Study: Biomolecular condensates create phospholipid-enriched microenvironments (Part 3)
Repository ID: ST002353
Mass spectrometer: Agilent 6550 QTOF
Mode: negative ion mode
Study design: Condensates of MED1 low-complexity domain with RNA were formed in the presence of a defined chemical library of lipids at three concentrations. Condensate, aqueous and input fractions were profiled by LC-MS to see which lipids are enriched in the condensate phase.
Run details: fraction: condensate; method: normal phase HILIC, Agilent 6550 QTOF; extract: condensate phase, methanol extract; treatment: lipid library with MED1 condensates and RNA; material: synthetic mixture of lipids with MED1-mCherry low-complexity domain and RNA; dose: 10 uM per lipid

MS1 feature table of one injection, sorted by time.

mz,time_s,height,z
1265.979,23,4.3e3,-
228.940,27,6.7e3,-
1026.932,27,6.5e3,-
1094.928,27,5.5e3,-
994.935,27,4.9e3,-
1044.933,31,4.0e3,-
1003.068,37,4.0e4,-
298.033,37,3.8e4,-
206.011,37,3.6e4,-
388.031,37,3.5e4,-
170.992,37,2.9e4,-
130.993,38,3.9e4,-
193.087,38,3.5e4,-
391.091,38,3.2e4,-
207.139,38,3.2e4,-
192.991,38,3.0e4,-
244.989,38,3.0e4,-
182.991,38,2.9e4,-
286.998,38,2.9e4,-
276.997,38,2.7e4,-
101.060,39,3.3e4,-
299.966,39,2.6e4,-
249.976,40,3.7e4,-
277.180,40,3.4e4,-
154.948,40,3.4e4,-
220.990,40,3.3e4,-
236.140,40,3.1e4,-
285.002,40,2.6e4,-
297.279,40,2.5e4,-
135.971,41,2.8e4,-
88.004,43,3.8e4,-
226.991,43,3.1e4,-
142.996,43,2.9e4,-
323.189,43,2.5e4,-
171.067,44,3.4e4,-
950.156,45,3.5e4,1
159.066,45,3.0e4,-
132.923,46,3.8e4,-
639.091,47,3.7e4,-
290.099,48,4.1e4,-
123.545,48,3.7e4,-
913.210,48,3.1e4,-
143.082,48,3.0e4,-
381.240,53,4.1e4,-
411.242,53,3.9e4,-
690.181,54,3.4e4,-
645.298,55,3.6e4,-
728.047,56,4.2e4,-
342.201,63,2.8e4,-
620.277,63,2.0e4,-
397.227,64,2.9e4,-
258.028,64,2.4e4,-
577.323,65,3.0e4,-
606.262,65,1.9e4,-
215.982,66,2.6e4,-
209.013,67,3.1e4,-
283.136,67,2.6e4,-
729.386,67,2.0e4,-
244.013,67,1.5e4,-
212.980,68,4.0e4,-
223.027,68,2.3e4,-
465.931,68,2.0e4,-
239.023,68,1.8e4,-
551.970,68,1.7e4,-
267.053,68,1.5e4,-
149.969,68,1.5e4,-
354.212,68,1.3e4,-
613.318,69,1.3e4,-
951.431,70,1.7e4,1
625.345,71,2.8e4,1
223.064,71,1.5e4,-
237.080,71,1.4e4,-
718.417,71,1.2e4,-
327.032,71,1.0e4,-
343.005,71,9.2e3,-
379.216,72,3.9e4,-
234.990,72,3.5e4,-
295.137,72,2.4e4,-
1035.995,72,2.3e4,-
565.988,72,2.2e4,-
253.001,72,1.8e4,-
418.075,72,1.8e4,-
226.981,72,1.4e4,-
347.005,72,1.3e4,-
377.200,72,1.3e4,-
937.415,72,1.2e4,-
448.273,72,1.2e4,-
513.165,72,1.0e4,-
412.161,72,8.7e3,-
439.123,72,7.3e3,-
687.371,73,2.5e4,1
485.139,73,2.2e4,-
499.147,73,2.0e4,-
965.447,73,1.4e4,1
283.010,73,1.3e4,-
190.015,73,1.0e4,-
649.365,73,8.6e3,-
351.186,74,2.5e4,-
152.987,74,2.2e4,-
190.999,74,1.8e4,-
626.245,74,1.1e4,-
689.327,74,8.9e3,-
206.013,74,7.8e3,-
375.978,74,7.8e3,-
979.464,74,7.7e3,-
592.241,74,7.7e3,-
245.986,75,2.3e4,-
639.257,75,2.1e4,1
646.326,75,1.9e4,-
982.991,76,3.3e4,1
737.330,77,3.9e4,1
1012.180,77,3.2e4,-
1026.196,77,2.8e4,-
688.075,77,2.6e4,-
704.090,77,2.6e4,-
974.193,77,2.1e4,-
668.134,77,2.1e4,-
1040.211,77,2.1e4,-
670.131,77,2.1e4,-
718.109,77,2.0e4,-
722.041,77,2.0e4,1
765.365,77,1.9e4,1
752.066,77,1.7e4,-
706.088,77,1.6e4,-
1054.227,77,1.6e4,-
658.112,77,1.6e4,-
1038.204,77,1.5e4,-
716.109,77,1.5e4,-
766.080,77,1.5e4,-
750.067,77,1.5e4,-
682.150,77,1.4e4,-
754.058,77,1.3e4,-
732.123,77,1.3e4,-
684.147,77,1.3e4,-
720.104,77,1.3e4,-
758.008,77,1.2e4,-
730.125,77,1.2e4,-
774.019,77,1.2e4,-
786.031,77,1.1e4,-
772.022,77,1.1e4,-
696.161,77,1.1e4,-
800.046,77,1.1e4,-
788.031,77,1.0e4,-
308.187,77,1.0e4,-
814.057,77,9.2e3,-
734.120,77,9.1e3,-
324.016,77,8.9e3,-
368.184,77,8.7e3,-
798.045,77,8.2e3,-
998.165,78,4.1e4,1
626.085,78,3.3e4,-
676.060,78,3.3e4,1
640.101,78,3.1e4,1
628.082,78,3.1e4,1
660.048,78,3.0e4,1
674.062,78,3.0e4,-
690.074,78,2.9e4,-
646.034,78,2.7e4,1
910.181,78,2.5e4,-
654.119,78,2.5e4,-
656.114,78,2.4e4,-
710.025,78,2.4e4,1
724.039,78,2.3e4,1
702.091,78,2.3e4,-
664.043,78,2.2e4,1
692.065,78,2.2e4,-
696.013,78,2.1e4,1
738.052,78,2.1e4,1
846.168,78,2.1e4,-
606.143,78,2.0e4,-
785.342,78,2.0e4,-
708.028,78,2.0e4,1
592.126,78,2.0e4,-
736.055,78,1.8e4,-
694.015,78,1.7e4,1
644.096,78,1.7e4,-
620.157,78,1.6e4,-
594.124,78,1.6e4,-
658.051,78,1.5e4,-
652.270,78,1.4e4,-
680.302,78,1.4e4,-
672.060,78,1.3e4,-
638.105,78,1.3e4,-
782.155,78,1.3e4,-
622.154,78,1.2e4,-
590.129,78,1.2e4,-
672.127,78,1.1e4,-
683.997,78,1.1e4,-
652.121,78,1.1e4,-
634.172,78,1.1e4,-
720.042,78,1.1e4,3
714.023,78,1.0e4,-
711.302,78,1.0e4,-
706.031,78,1.0e4,-
694.065,78,1.0e4,-
675.056,78,9.1e3,-
700.012,78,8.6e3,-
679.048,78,8.6e3,-
233.155,78,8.1e3,-
1181.512,79,3.9e4,1
612.070,79,3.3e4,-
729.282,79,3.0e4,1
648.031,79,3.0e4,1
757.313,79,2.9e4,1
614.067,79,2.9e4,-
598.055,79,2.8e4,-
600.052,79,2.8e4,-
914.069,79,2.7e4,-
552.183,79,2.6e4,-
634.018,79,2.4e4,1
900.056,79,2.3e4,-
632.021,79,2.2e4,-
958.057,79,2.0e4,-
578.109,79,2.0e4,-
564.094,79,2.0e4,-
799.322,79,1.9e4,-
580.106,79,1.8e4,-
602.047,79,1.8e4,-
616.059,79,1.8e4,-
861.501,79,1.6e4,-
626.219,79,1.5e4,-
610.066,79,1.5e4,-
789.443,79,1.5e4,1
644.038,79,1.5e4,-
566.092,79,1.4e4,-
596.054,79,1.4e4,-
618.009,79,1.4e4,-
620.009,79,1.3e4,-
576.113,79,1.3e4,-
582.037,79,1.3e4,-
588.033,79,1.2e4,-
652.027,79,1.2e4,-
893.490,79,1.1e4,-
579.348,79,1.1e4,-
615.058,79,1.0e4,-
562.097,79,1.0e4,-
827.354,79,1.0e4,-
624.239,79,1.0e4,-
877.496,79,1.0e4,-
601.041,79,9.8e3,-
638.021,79,9.3e3,-
286.022,79,7.8e3,-
371.182,79,7.7e3,-
760.154,79,7.3e3,-
886.041,80,2.8e4,1
597.180,80,2.5e4,-
805.438,80,2.3e4,1
701.251,80,2.2e4,-
783.999,80,2.0e4,-
584.040,80,2.0e4,1
624.089,80,1.6e4,-
673.219,80,1.2e4,-
821.432,80,1.1e4,-
572.026,80,1.1e4,-
630.025,80,1.1e4,-
574.022,80,7.3e3,-
417.241,81,3.7e4,1
771.293,81,2.2e4,1
773.306,81,1.6e4,-
801.337,81,1.3e4,-
920.719,81,1.3e4,-
570.028,81,1.3e4,3
250.146,81,9.4e3,-
257.994,81,9.3e3,-
1091.371,81,9.2e3,-
995.335,82,1.5e4,1
745.275,82,1.4e4,-
580.342,82,1.2e4,-
596.332,82,8.7e3,-
254.983,83,3.2e4,-
743.261,83,2.1e4,-
159.919,83,1.5e4,-
272.009,83,1.4e4,-
717.244,83,1.2e4,-
426.135,83,1.1e4,-
192.991,83,9.9e3,-
163.914,83,9.3e3,-
468.014,83,8.0e3,-
162.914,84,3.1e4,-
687.199,84,2.8e4,-
715.230,84,2.8e4,-
728.531,84,2.7e4,-
115.921,84,2.2e4,-
162.939,84,1.6e4,-
326.993,84,1.5e4,-
529.385,84,1.4e4,-
329.033,84,1.4e4,-
482.224,84,1.3e4,-
428.975,84,1.3e4,-
465.932,84,1.2e4,-
412.119,84,1.2e4,-
294.984,84,1.2e4,-
226.986,84,1.1e4,-
459.005,84,9.6e3,-
411.093,84,9.1e3,-
398.038,85,1.4e4,-
611.226,85,9.7e3,-
299.152,86,4.1e4,-
323.180,86,4.0e4,-
291.999,86,2.3e4,-
195.954,86,2.0e4,-
63.992,86,1.9e4,-
445.133,86,1.2e4,-
772.558,86,1.2e4,-
393.194,86,1.0e4,-
608.030,86,8.9e3,-
197.049,87,3.1e4,-
321.174,87,2.9e4,-
384.000,87,1.9e4,-
233.917,87,1.7e4,-
307.157,87,1.7e4,-
253.075,87,1.7e4,-
239.059,87,1.4e4,-
225.080,87,1.2e4,-
62.987,87,9.5e3,-
255.991,88,3.3e4,-
432.981,88,3.0e4,-
267.957,88,2.9e4,-
468.149,88,2.7e4,-
183.033,88,2.7e4,-
482.165,88,2.3e4,-
848.534,88,1.9e4,1
195.033,88,1.4e4,-
415.014,88,1.2e4,-
193.088,88,1.1e4,-
374.243,88,1.1e4,-
521.022,88,1.1e4,-
297.243,89,3.8e4,-
164.003,89,3.1e4,-
327.994,89,3.1e4,-
283.112,89,2.9e4,-
533.026,89,2.6e4,-
249.977,89,2.5e4,-
169.017,89,2.5e4,-
182.981,89,2.4e4,-
404.155,89,2.3e4,-
547.037,89,2.3e4,-
413.972,89,2.0e4,-
198.975,89,1.9e4,-
118.993,89,1.8e4,-
586.290,89,1.8e4,-
572.204,89,1.6e4,-
78.919,89,1.5e4,-
202.989,89,1.5e4,-
520.025,89,1.4e4,-
423.012,89,1.4e4,-
449.013,89,1.3e4,-
337.011,89,1.3e4,-
473.013,89,1.3e4,-
365.012,89,1.2e4,-
517.012,89,1.2e4,-
482.030,89,1.2e4,-
589.036,89,1.2e4,-
405.013,89,1.2e4,-
498.025,89,1.2e4,-
570.260,89,1.2e4,-
82.961,89,1.1e4,-
523.015,89,1.1e4,-
357.002,89,1.1e4,-
593.025,89,1.1e4,-
613.025,89,1.0e4,-
573.023,89,1.0e4,-
619.032,89,1.0e4,-
339.010,89,1.0e4,-
287.005,89,1.0e4,-
543.025,89,1.0e4,-
434.017,89,1.0e4,-
601.029,89,9.7e3,-
397.010,89,9.7e3,-
317.012,89,9.5e3,-
598.029,89,9.5e3,-
571.026,89,9.0e3,-
525.023,89,8.3e3,-
625.033,89,8.3e3,-
162.983,90,3.6e4,-
472.016,90,3.1e4,-
535.011,90,2.9e4,-
653.296,90,2.2e4,-
140.987,90,2.2e4,-
201.040,90,1.7e4,-
199.061,90,1.6e4,-
130.993,90,1.5e4,-
100.004,90,1.5e4,-
259.004,90,1.5e4,-
292.985,90,1.4e4,-
201.997,90,1.3e4,-
387.011,90,1.3e4,-
138.983,90,1.3e4,-
213.043,90,1.2e4,-
493.012,90,1.2e4,-
212.984,90,1.2e4,-
483.024,90,1.1e4,-
175.061,90,1.1e4,-
607.028,90,1.1e4,-
422.230,90,1.1e4,-
367.010,90,1.1e4,-
567.015,90,1.1e4,-
447.022,90,1.1e4,-
595.026,90,1.0e4,-
545.025,90,1.0e4,-
